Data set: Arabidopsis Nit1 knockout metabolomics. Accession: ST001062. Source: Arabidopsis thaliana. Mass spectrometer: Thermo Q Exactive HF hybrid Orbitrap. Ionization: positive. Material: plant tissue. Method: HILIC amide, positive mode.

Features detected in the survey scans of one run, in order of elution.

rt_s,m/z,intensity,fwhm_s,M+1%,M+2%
627,112.112,6.2e6,7,-,-
627,308.218,5.7e6,18,16,-
627,203.223,5.6e6,16,10,-
627,118.065,1.8e6,5,-,-
628,100.076,8.1e6,5,-,-
630,84.045,2.0e6,3,-,-
630,88.076,6.1e6,5,-,-
630,118.065,1.8e6,10,-,-
631,72.081,2.8e6,11,-,-
631,74.097,2.1e6,6,-,-
631,102.055,1.7e6,10,-,-
631,129.037,9.9e5,151,-,-
631,130.050,4.4e6,20,-,-
631,123.055,2.9e6,5,7,-
631,437.070,1.5e6,2,12,-
632,112.112,4.6e6,4,-,-
632,118.087,2.6e6,2,-,-
633,84.960,3.5e6,2,-,-
633,88.076,6.0e6,2,-,-
633,100.076,8.1e6,5,-,-
635,123.055,2.2e6,8,-,-
635,102.055,1.6e6,4,-,-
636,112.112,4.0e6,6,-,-
636,74.097,1.9e6,3,-,-
637,146.160,1.1e6,4,-,-
637,88.076,6.2e6,8,-,-
638,74.097,2.0e6,3,-,-
638,118.086,3.1e6,5,-,-
639,163.133,2.5e6,138,-,-
641,112.112,3.7e6,4,-,-
641,118.065,1.8e6,3,10,-
642,123.055,2.4e6,5,-,-
642,84.045,2.2e6,5,-,-
642,102.055,1.5e6,7,-,-
643,88.076,6.7e6,2,-,-
643,74.097,2.1e6,5,-,-
643,118.065,1.7e6,10,-,-
643,61.040,1.4e6,39,-,-
643,112.112,2.3e6,2,-,-
644,214.101,9.5e5,63,-,-
644,214.080,1.1e6,26,-,-
645,88.076,6.3e6,2,-,-
645,84.045,2.1e6,2,-,-
646,84.960,2.1e6,5,-,-
647,88.076,6.5e6,5,-,-
647,118.086,3.2e6,4,-,-
647,123.055,2.1e6,8,-,-
647,72.081,1.8e6,7,-,-
647,112.112,3.0e6,13,-,-
652,88.076,6.5e6,5,-,-
653,102.055,1.6e6,7,6,-
653,61.040,1.4e6,10,-,-
653,116.071,1.3e6,6,-,-
654,163.133,2.7e6,15,-,-
654,84.045,2.1e6,6,-,-
654,74.097,1.9e6,3,-,-
654,84.960,1.4e6,3,-,-
655,132.048,1.5e6,29,-,-
656,72.081,1.8e6,5,-,-
658,112.112,1.6e6,3,-,-
659,130.050,5.9e6,19,6,-
659,84.045,2.3e6,5,-,-
659,102.055,1.8e6,6,-,-
659,61.040,1.4e6,7,-,-
660,118.065,1.6e6,6,-,-
660,84.960,1.5e6,5,-,-
660,88.076,6.4e6,6,-,-
660,123.055,1.7e6,3,-,-
660,116.071,1.2e6,5,-,-
663,88.076,6.7e6,1,-,-
663,123.055,1.8e6,2,-,-
663,163.133,2.5e6,3,-,-
663,84.960,1.4e6,2,-,-
664,118.065,1.7e6,8,-,-
664,88.076,7.0e6,7,-,-
664,118.086,3.3e6,9,-,-
664,84.045,2.2e6,6,-,-
664,74.097,2.1e6,6,6,-
664,123.055,1.9e6,9,-,-
664,102.055,1.7e6,7,-,-
664,61.040,1.5e6,7,-,-
664,116.071,1.2e6,3,-,-
665,84.960,1.4e6,2,-,-
667,158.027,6.6e6,61,-,-
667,84.960,1.3e6,16,-,-
668,84.045,2.2e6,3,-,-
668,116.071,1.2e6,2,-,-
668,177.087,2.1e6,73,-,-
669,214.080,1.1e6,2,-,-
670,88.076,6.6e6,2,-,-
670,116.071,9.6e5,3,-,-
671,102.055,1.5e6,1,-,-
671,125.986,2.5e6,3,-,-
671,84.045,2.3e6,7,-,-
671,116.071,1.3e6,2,-,-
673,74.097,1.9e6,5,-,-
673,102.055,1.5e6,3,-,-
674,116.071,1.1e6,2,-,-
675,129.139,3.5e6,15,-,-
675,72.081,9.2e5,3,-,-
676,116.071,1.1e6,2,-,-
676,74.097,2.0e6,3,-,-
678,88.076,7.4e6,8,-,-
678,118.086,3.5e6,14,-,-
680,123.055,1.8e6,5,-,-
682,130.050,5.1e6,29,-,-
682,102.055,1.5e6,9,-,-
682,116.071,1.1e6,6,-,-
683,88.076,7.0e6,5,-,-
683,118.086,3.7e6,3,-,-
683,74.097,2.1e6,6,-,-
683,72.081,9.5e5,11,-,-
683,118.065,1.6e6,8,-,-
685,61.040,1.8e6,17,-,-
686,163.133,2.5e6,27,-,-
687,141.001,2.5e6,128,-,-
689,116.071,1.0e6,8,-,-
689,84.045,2.5e6,23,6,-
690,88.076,7.4e6,4,-,-
690,123.055,1.6e6,3,-,-
690,61.040,1.9e6,12,-,-
690,129.139,1.7e6,3,-,-
690,125.986,1.6e6,5,-,-
692,88.076,6.8e6,2,6,-
692,118.086,3.7e6,9,6,-
692,132.048,1.8e6,15,6,-
693,74.097,2.2e6,3,-,-
693,202.126,2.0e6,141,13,4
693,123.055,1.8e6,6,-,-
693,102.055,1.8e6,7,6,-
693,191.122,1.8e6,7,9,-
693,118.065,1.8e6,10,-,-
693,116.071,1.2e6,5,-,-
693,74.060,9.6e5,42,-,-
693,129.139,1.9e6,7,-,-
695,259.148,1.3e6,60,-,-
696,214.078,9.9e5,169,-,-
697,74.097,2.2e6,12,-,-
698,214.080,9.3e5,20,-,-
700,84.045,2.1e6,11,-,-
700,74.097,2.0e6,3,-,-
701,158.027,7.3e6,57,-,-
701,236.074,9.0e5,127,-,-
702,74.097,1.7e6,2,-,-
702,132.048,1.3e6,2,-,-
702,123.055,1.5e6,6,-,-
703,102.055,1.4e6,4,-,-
705,88.076,7.1e6,5,-,-
707,132.048,1.3e6,5,-,-
709,130.050,3.6e6,5,-,-
709,84.045,1.7e6,3,-,-
709,102.055,1.4e6,1,-,-
709,132.048,1.3e6,4,-,-
710,74.097,2.1e6,3,-,-
711,61.040,2.0e6,9,-,-
711,123.055,1.3e6,7,-,-
712,84.045,2.1e6,2,-,-
712,102.055,1.5e6,9,-,-
713,84.045,1.6e6,3,-,-
714,116.071,1.2e6,18,-,-
714,118.065,1.8e6,11,-,-
715,88.076,7.2e6,7,-,-
715,118.086,3.6e6,4,-,-
715,74.097,2.2e6,3,-,-
715,132.048,1.3e6,11,-,-
718,163.133,2.6e6,29,-,-
718,74.097,1.7e6,4,-,-
719,88.076,7.1e6,4,-,-
719,61.040,1.8e6,2,-,-
719,123.055,1.4e6,6,-,-
719,102.055,1.4e6,7,-,-
720,203.223,3.5e6,40,11,-
720,118.065,1.8e6,5,-,-
723,118.086,3.1e6,4,-,-
723,61.040,1.7e6,7,-,-
724,132.048,1.2e6,20,-,-
725,118.065,1.8e6,7,-,-
727,88.076,6.5e6,2,-,-
727,163.133,2.5e6,6,-,-
727,102.055,1.1e6,4,-,-
728,118.086,3.0e6,7,-,-
728,88.076,6.3e6,3,-,-
730,74.097,2.0e6,11,-,-
730,214.080,1.2e6,10,-,-
731,123.055,1.2e6,10,-,-
732,61.040,1.7e6,6,-,-
733,88.076,6.5e6,6,-,-
733,118.065,1.8e6,6,-,-
733,102.055,1.2e6,9,-,-
733,116.071,1.1e6,5,-,-
734,163.133,2.5e6,20,-,-
734,61.040,1.7e6,2,2,-
735,74.097,1.6e6,3,-,-
737,123.055,1.2e6,8,-,-
737,118.065,2.0e6,5,-,-
739,61.040,1.7e6,9,-,-
742,84.045,1.6e6,4,-,-
742,88.076,6.6e6,10,-,-
742,123.055,1.1e6,5,-,-
743,102.055,1.1e6,6,-,-
744,118.065,1.9e6,9,-,-
744,116.071,1.1e6,3,-,-
747,123.055,9.4e5,5,-,-
750,88.076,6.2e6,5,-,-
750,102.055,1.0e6,5,6,-
750,84.045,1.5e6,3,-,-
750,123.055,1.1e6,2,-,-
751,88.076,6.5e6,7,-,-
752,123.055,1.2e6,4,-,-
757,88.076,6.4e6,2,-,-
757,61.040,1.6e6,15,-,-
757,84.045,1.6e6,2,-,-
758,74.097,1.7e6,4,-,-
758,123.055,1.1e6,8,-,-
759,88.076,6.1e6,6,-,-
762,118.065,2.0e6,15,-,-
765,88.076,5.6e6,2,-,-
768,61.040,1.5e6,5,-,-
768,88.076,6.2e6,10,-,-
768,74.097,2.0e6,5,-,-
768,175.119,1.7e6,74,7,-
768,116.071,1.4e6,34,6,3
768,102.055,9.6e5,12,-,-
769,118.065,1.8e6,3,-,-
770,163.133,2.6e6,29,-,-
770,118.086,2.3e6,2,-,-
770,118.065,2.0e6,4,-,-
771,74.097,1.5e6,2,-,-
773,118.086,2.5e6,15,-,-
773,74.097,1.8e6,2,-,-
775,74.097,1.8e6,4,-,-
775,61.040,1.6e6,6,-,-
777,88.076,5.4e6,2,-,-
777,163.133,2.4e6,2,-,-
777,74.097,1.8e6,11,-,-
777,61.040,1.5e6,2,-,-
778,84.045,1.4e6,3,-,-
780,163.133,2.6e6,4,-,-
780,61.040,1.6e6,10,-,-
780,147.076,1.6e6,54,-,-
780,84.045,1.3e6,3,-,-
783,88.076,5.3e6,5,-,-
788,163.133,2.6e6,8,-,-
788,141.001,2.1e6,50,-,-
790,74.097,1.5e6,5,-,-
790,118.087,2.0e6,2,-,-
792,61.040,1.4e6,9,-,-
792,102.128,8.8e5,3,-,-
793,88.076,5.2e6,11,-,-
794,163.133,2.5e6,8,-,-
794,118.086,2.1e6,6,-,-
794,74.097,1.6e6,6,-,-
794,147.076,1.3e6,32,-,-
798,118.086,1.8e6,2,-,-
798,118.065,2.0e6,27,-,-
799,61.040,1.4e6,2,-,-
800,163.133,2.5e6,5,-,-
800,118.065,1.9e6,1,-,-
802,74.097,1.5e6,5,-,-
804,118.065,2.1e6,12,-,-
804,61.040,1.4e6,2,-,-
804,116.071,1.2e6,11,-,-
806,61.040,1.3e6,2,-,-
807,74.097,1.4e6,10,-,-
808,102.128,9.0e5,3,-,-
808,88.076,4.8e6,4,-,-
808,61.040,1.5e6,2,-,-
810,61.040,1.6e6,4,-,-
810,84.045,1.4e6,13,-,-
813,88.076,4.5e6,3,-,-
814,116.071,1.1e6,4,-,-
815,61.040,1.6e6,2,-,-
815,88.076,4.5e6,2,-,-
815,84.045,1.4e6,2,-,-
815,102.128,9.6e5,11,-,-
818,118.065,2.0e6,10,-,-
819,88.076,4.6e6,7,-,-
822,163.133,2.5e6,11,-,-
823,74.097,1.3e6,8,-,-
823,118.065,1.9e6,2,-,-
824,102.128,8.8e5,3,-,-
825,74.097,1.4e6,2,-,-
826,74.097,1.4e6,10,-,-
828,84.045,1.2e6,2,-,-
829,116.071,1.1e6,16,-,-
829,84.045,9.6e5,3,-,-
833,163.133,2.4e6,11,-,-
833,88.076,4.4e6,10,-,-
834,92.037,1.0e6,4,5,-
834,61.040,1.3e6,8,-,-
835,118.065,2.1e6,8,-,-
838,84.045,1.1e6,3,-,-
839,84.044,9.2e5,2,-,-
840,61.040,1.3e6,7,-,-
840,84.045,1.3e6,5,-,-
842,141.001,1.9e6,47,8,-
843,88.076,4.3e6,6,-,-
845,118.065,2.2e6,3,-,-
845,84.045,1.1e6,5,-,-
845,92.037,1.1e6,3,-,-
848,74.097,1.6e6,3,-,-
849,88.076,4.3e6,3,-,-
849,118.065,2.3e6,2,-,-
849,116.071,1.1e6,6,-,-
849,84.045,1.1e6,6,-,-
851,92.037,1.2e6,2,-,-
851,118.065,2.2e6,1,-,-
852,74.097,1.5e6,2,-,-
852,92.037,1.1e6,1,-,-
852,118.065,2.3e6,2,-,-
856,74.097,1.7e6,6,-,-
856,61.040,1.2e6,6,-,-
856,88.076,4.5e6,3,-,-
858,163.133,2.7e6,25,-,-
859,88.076,4.5e6,8,-,-
859,118.065,2.1e6,4,-,-
859,139.915,9.1e5,23,-,-
859,74.097,1.7e6,1,-,-
859,116.071,1.2e6,2,-,-
862,74.097,1.8e6,3,5,-
863,118.065,1.9e6,2,-,-
864,74.097,1.6e6,8,-,-
864,92.037,1.1e6,2,-,-
864,61.040,1.2e6,9,-,-
868,144.982,1.1e6,29,-,-
868,61.040,1.0e6,3,-,-
869,88.076,4.2e6,2,-,-
871,74.097,1.2e6,2,-,-
874,61.040,1.0e6,8,-,-
874,88.076,4.3e6,5,-,-
875,163.133,2.7e6,11,-,-
875,130.050,2.2e6,2,-,-
875,144.982,9.8e5,7,6,-
875,92.037,1.3e6,4,-,-
876,88.076,4.3e6,3,-,-
877,144.982,1.0e6,10,-,-
878,74.097,1.1e6,8,-,-
878,88.076,4.2e6,2,-,-
878,116.071,1.0e6,4,-,-
881,88.076,4.1e6,3,-,-
883,130.050,2.2e6,3,-,-
884,74.097,1.1e6,4,-,-
884,61.040,1.0e6,3,-,-
884,118.065,1.5e6,3,-,-
885,118.065,1.8e6,2,-,-
887,92.037,1.2e6,4,-,-
887,116.071,1.1e6,2,-,-
887,74.097,9.0e5,10,-,-
888,88.076,4.2e6,8,-,-
888,118.065,1.9e6,4,-,-
889,163.133,2.5e6,14,-,-
891,88.076,4.2e6,4,-,-
892,163.133,2.2e6,3,-,-
893,92.037,1.3e6,2,7,-
893,144.982,1.1e6,8,-,-
894,118.065,1.8e6,3,-,-
895,118.065,1.8e6,2,-,-
896,61.040,9.8e5,13,-,-
898,88.076,4.2e6,2,-,-
